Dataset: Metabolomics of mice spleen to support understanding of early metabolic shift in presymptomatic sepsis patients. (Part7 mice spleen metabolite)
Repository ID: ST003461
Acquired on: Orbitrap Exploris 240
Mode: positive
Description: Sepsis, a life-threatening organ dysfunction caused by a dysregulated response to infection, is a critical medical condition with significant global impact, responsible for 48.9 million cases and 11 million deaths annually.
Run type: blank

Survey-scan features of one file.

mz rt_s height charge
328.011 694 4.8e4 -
467.875 695 9.9e4 -
267.268 695 6.8e4 -
180.102 695 6.7e4 -
591.497 695 5.9e4 -
253.946 695 5.9e4 -
428.381 696 8.2e4 -
449.360 696 1.0e5 -
551.345 696 9.7e4 -
426.324 696 8.5e4 -
587.868 697 9.6e4 -
255.232 698 4.3e5 1
70.073 698 7.7e4 -
362.340 698 7.3e4 -
133.959 698 6.8e4 -
549.507 698 5.2e4 -
371.363 698 2.9e5 -
272.258 698 2.0e5 -
601.374 698 8.3e4 -
154.123 698 6.5e4 -
187.096 698 6.2e4 -
237.221 699 1.6e5 -
277.214 699 1.5e5 -
377.326 699 1.3e5 -
340.358 700 1.9e5 -
404.312 700 8.2e4 -
395.356 700 8.1e4 -
358.274 700 6.6e4 -
337.235 700 6.2e4 -
207.174 700 5.5e4 -
239.200 700 5.3e4 -
129.091 700 8.4e4 -
241.180 700 8.0e4 -
129.048 700 7.7e4 -
446.801 700 7.7e4 -
297.242 700 7.4e4 -
230.183 700 5.5e4 -
237.148 700 5.4e4 -
315.253 701 4.4e5 1
746.563 702 2.6e5 1
113.096 702 7.4e4 -
187.133 702 6.0e4 -
393.298 702 2.8e5 -
427.378 702 2.4e5 -
388.342 702 8.3e4 -
361.222 702 7.8e4 -
153.127 702 7.3e4 -
336.326 702 6.9e4 -
521.828 702 6.9e4 -
664.662 702 6.1e4 -
355.287 702 5.4e4 -
402.358 703 9.2e4 -
543.842 703 8.5e4 -
444.405 703 7.5e4 -
197.117 703 6.2e4 -
184.144 703 6.0e4 -
679.341 704 7.2e4 -
313.310 704 6.7e4 -
260.194 704 6.0e4 -
270.316 704 9.5e4 -
199.133 704 6.7e4 -
106.086 704 6.0e4 -
371.101 705 2.8e5 1
537.149 705 1.3e5 -
163.075 705 7.2e4 -
257.247 705 6.4e4 -
311.294 705 5.5e4 -
148.097 705 5.4e4 -
114.066 706 7.1e4 -
337.932 706 5.8e4 -
96.044 706 5.7e4 -
354.270 706 1.1e5 -
237.221 706 6.6e4 -
347.125 706 6.4e4 -
309.241 706 6.2e4 -
135.969 706 5.9e4 -
311.164 707 1.2e5 -
631.392 707 6.4e4 -
760.463 707 6.0e4 -
507.793 708 7.0e4 -
202.144 708 6.9e4 -
163.112 708 5.6e4 -
88.022 708 8.2e4 -
649.303 708 8.2e4 -
184.133 708 8.0e4 -
177.956 708 6.3e4 -
185.154 708 6.0e4 -
369.428 708 5.8e4 -
237.185 709 7.9e4 -
193.122 709 7.4e4 -
422.311 709 5.9e4 -
369.384 710 2.1e5 1
207.159 710 6.6e4 -
88.039 710 5.8e4 -
271.206 710 1.3e5 -
730.532 710 1.2e5 -
619.527 710 7.8e4 -
199.133 710 7.0e4 -
564.359 710 6.6e4 -
192.008 710 6.3e4 -
395.355 710 5.9e4 -
549.455 710 5.5e4 -
716.437 710 5.3e4 -
197.154 711 8.3e4 -
365.303 711 6.9e4 -
657.586 711 6.7e4 -
503.799 711 6.3e4 -
253.946 711 6.3e4 -
175.036 711 5.8e4 -
481.890 711 5.7e4 -
579.361 712 7.6e4 -
361.222 712 7.5e4 -
97.101 712 6.2e4 -
518.812 712 7.2e4 -
319.284 712 6.2e4 -
257.248 712 5.7e4 -
686.505 713 1.7e5 1
601.375 713 6.4e4 -
150.112 714 7.3e4 -
148.097 714 6.1e4 -
377.229 714 2.2e5 -
127.075 715 7.8e4 -
135.102 715 6.6e4 -
154.123 715 6.5e4 -
121.954 715 6.3e4 -
181.987 715 5.7e4 -
348.275 716 9.7e4 -
595.371 716 7.2e4 -
119.086 716 7.0e4 -
445.288 716 6.5e4 -
196.126 716 5.7e4 -
397.272 716 7.0e4 -
125.032 716 6.9e4 -
267.231 716 6.2e4 -
168.102 716 5.6e4 -
270.279 717 1.4e5 -
152.969 717 7.4e4 -
347.126 717 6.2e4 -
202.144 717 6.1e4 -
533.341 717 5.6e4 -
394.353 718 2.8e5 -
642.479 718 2.2e5 1
139.075 718 8.0e4 -
303.253 718 7.8e4 -
103.050 718 6.9e4 -
434.852 718 7.8e4 -
331.889 718 6.8e4 -
326.147 718 5.6e4 -
760.465 718 5.0e4 -
300.290 719 4.0e5 1
388.394 719 2.2e5 1
322.272 719 9.3e4 -
271.206 719 9.0e4 -
85.101 719 8.6e4 -
200.164 719 8.1e4 -
653.407 719 6.3e4 -
93.070 719 6.2e4 -
452.395 719 4.8e4 -
535.336 720 7.6e4 -
135.080 720 7.3e4 -
684.203 720 7.2e4 -
537.462 720 7.0e4 -
143.107 720 6.8e4 -
402.358 720 6.2e4 -
106.086 720 5.8e4 -
237.148 720 5.8e4 -
269.174 720 5.7e4 -
155.047 720 5.6e4 -
343.296 720 5.5e4 -
598.452 720 2.6e5 1
521.829 720 7.4e4 -
67.054 720 6.1e4 -
533.280 721 1.7e5 -
380.301 721 6.2e4 -
395.356 721 5.8e4 -
175.036 721 5.5e4 -
185.154 721 5.3e4 -
564.359 721 7.4e4 -
529.333 721 6.9e4 -
125.107 721 6.3e4 -
207.159 721 6.0e4 -
87.077 722 2.6e5 -
573.358 722 6.7e4 -
113.096 723 8.1e4 -
190.988 723 7.5e4 -
135.117 723 7.4e4 -
532.710 723 6.5e4 -
804.490 723 5.8e4 -
89.964 724 6.8e4 -
197.117 724 6.3e4 -
365.303 724 5.9e4 -
148.097 724 5.8e4 -
554.428 725 2.8e5 -
288.290 725 6.7e4 -
244.227 725 6.3e4 -
551.345 725 9.1e4 -
543.842 725 8.9e4 -
187.096 725 6.9e4 -
184.133 725 5.9e4 -
192.008 726 7.2e4 -
361.222 726 6.7e4 -
716.437 726 6.3e4 -
397.272 726 6.0e4 -
388.342 727 1.5e5 -
746.562 727 8.4e4 -
187.133 727 7.1e4 -
168.102 727 6.7e4 -
233.175 727 6.1e4 -
131.070 727 7.0e4 -
125.032 727 6.3e4 -
330.009 727 5.9e4 -
311.295 727 5.4e4 -
632.277 727 5.3e4 -
555.430 728 9.5e4 -
434.852 728 7.8e4 -
510.400 729 3.1e5 1
181.987 729 6.8e4 -
670.233 729 5.5e4 -
253.946 729 5.3e4 -
87.084 729 2.1e5 -
702.537 729 1.6e5 -
158.962 729 7.7e4 -
469.329 729 6.8e4 -
200.165 729 6.6e4 -
481.890 729 6.3e4 -
193.159 729 6.0e4 -
326.147 730 9.0e4 -
285.298 730 8.8e4 -
448.350 730 6.9e4 -
804.489 730 6.4e4 -
684.203 730 6.0e4 -
245.051 730 5.6e4 -
142.123 730 5.2e4 -
730.532 731 1.1e5 -
477.301 731 7.8e4 -
445.288 731 7.2e4 -
631.392 731 7.0e4 -
608.386 731 6.4e4 -
658.510 731 1.9e5 1
103.050 731 9.2e4 -
111.080 731 7.9e4 -
121.954 731 7.2e4 -
267.268 731 7.1e4 -
454.767 731 6.2e4 -
291.195 731 5.7e4 -
175.036 731 5.7e4 -
474.415 732 1.1e5 -
267.230 732 9.2e4 -
249.206 732 7.8e4 -
415.211 732 7.7e4 -
136.990 732 7.1e4 -
344.316 733 1.7e5 -
573.359 733 7.5e4 -
431.777 733 6.3e4 -
535.335 733 8.6e4 -
246.178 733 7.5e4 -
518.812 733 7.1e4 -
719.703 733 6.6e4 -
471.796 733 6.3e4 -
246.243 733 6.2e4 -
184.133 733 5.4e4 -
614.484 734 2.2e5 -
466.374 734 1.8e5 -
103.075 734 8.1e4 -
213.185 734 8.1e4 -
243.195 734 7.6e4 -
469.295 734 7.1e4 -
160.982 734 6.3e4 -
336.311 734 6.1e4 -
148.973 734 5.3e4 -
337.272 735 1.1e5 -
760.462 735 8.3e4 -
119.086 735 6.8e4 -
687.509 735 5.8e4 -
153.127 735 5.6e4 -
297.279 735 1.8e5 -
538.539 735 7.5e4 -
183.138 735 7.1e4 -
237.185 735 6.9e4 -
282.204 735 6.3e4 -
365.303 735 6.2e4 -
632.277 735 5.7e4 -
309.240 736 9.3e4 -
700.261 736 6.3e4 -
215.164 736 6.1e4 -
187.096 736 5.6e4 -
570.458 737 2.6e5 1
491.309 737 8.4e4 -
177.112 737 7.0e4 -
172.170 737 6.9e4 -
230.890 737 6.9e4 -
691.351 737 6.3e4 -
106.086 737 6.0e4 -
200.165 737 5.8e4 -
320.920 737 5.6e4 -
643.482 737 7.5e4 -
496.421 737 6.0e4 -
335.279 737 4.9e4 -
521.773 738 7.9e4 -
287.269 738 6.7e4 -
244.227 738 6.3e4 -
380.301 738 5.8e4 -
526.431 739 2.8e5 1
257.248 739 6.5e4 -
313.178 739 5.6e4 -
267.157 739 4.9e4 -
642.479 739 2.1e5 -
477.301 739 1.1e5 -
229.143 739 6.6e4 -
337.932 739 6.3e4 -
88.022 739 6.1e4 -
155.047 739 5.1e4 -
269.211 740 8.2e4 -
127.075 740 6.2e4 -
318.264 740 5.4e4 -
129.091 740 4.8e4 -
97.101 741 8.1e4 -
495.345 741 7.4e4 -
185.154 741 6.3e4 -
193.159 741 6.0e4 -
422.347 741 9.0e4 -
446.802 741 7.4e4 -
230.183 741 6.4e4 -
207.174 741 6.2e4 -
203.107 741 5.8e4 -
479.371 742 3.2e5 1
482.405 742 2.8e5 1
207.159 742 7.8e4 -
313.310 742 6.9e4 -
237.221 742 6.8e4 -
287.258 742 6.8e4 -
331.889 742 6.2e4 -
256.300 742 5.2e4 -
598.452 743 2.2e5 1
579.362 743 7.9e4 -
73.969 743 6.0e4 -
385.379 743 1.9e5 1
354.270 743 1.3e5 -
197.117 743 7.5e4 -
135.102 743 6.7e4 -
369.384 743 6.4e4 -
684.297 743 6.1e4 -
332.289 743 5.9e4 -
615.455 743 5.8e4 -
143.107 743 5.7e4 -
438.379 744 2.7e5 -
127.112 744 7.4e4 -
347.125 744 6.8e4 -
369.240 744 6.8e4 -
225.111 744 6.4e4 -
670.232 744 6.1e4 -
288.290 744 5.3e4 -
439.379 745 2.3e5 1
245.051 745 5.6e4 -
289.274 745 2.8e5 -
306.300 745 7.3e4 -
700.261 745 7.2e4 -
267.268 745 7.1e4 -
551.345 745 6.9e4 -
532.710 745 5.3e4 -
152.107 745 4.8e4 -
427.303 746 1.8e5 -
377.326 746 1.2e5 -
291.195 746 7.3e4 -
422.804 746 5.1e4 -
333.300 746 2.6e5 -
394.353 746 2.2e5 -
631.392 746 7.8e4 -
326.147 746 7.7e4 -
587.868 746 7.1e4 -
218.211 746 6.6e4 -
554.429 747 2.3e5 1
350.326 747 1.7e5 -
343.296 747 7.5e4 -
387.310 747 7.2e4 -
653.406 747 6.9e4 -
361.222 747 6.4e4 -
103.050 747 6.3e4 -
88.039 747 5.8e4 -
180.102 747 5.2e4 -
88.022 748 7.4e4 -
549.507 748 5.5e4 -
195.100 748 5.1e4 -
528.768 748 7.7e4 -
365.303 748 6.4e4 -
268.227 748 5.8e4 -
348.275 749 2.5e5 -
193.159 749 6.7e4 -
285.206 749 6.5e4 -
664.662 749 6.0e4 -
455.288 749 5.8e4 -
135.969 749 5.7e4 -
184.144 749 5.6e4 -
206.988 750 7.5e4 -
215.126 750 6.5e4 -
154.123 750 6.5e4 -
156.102 750 6.1e4 -
148.977 750 5.8e4 -
237.185 750 6.9e4 -
510.400 751 1.9e5 1
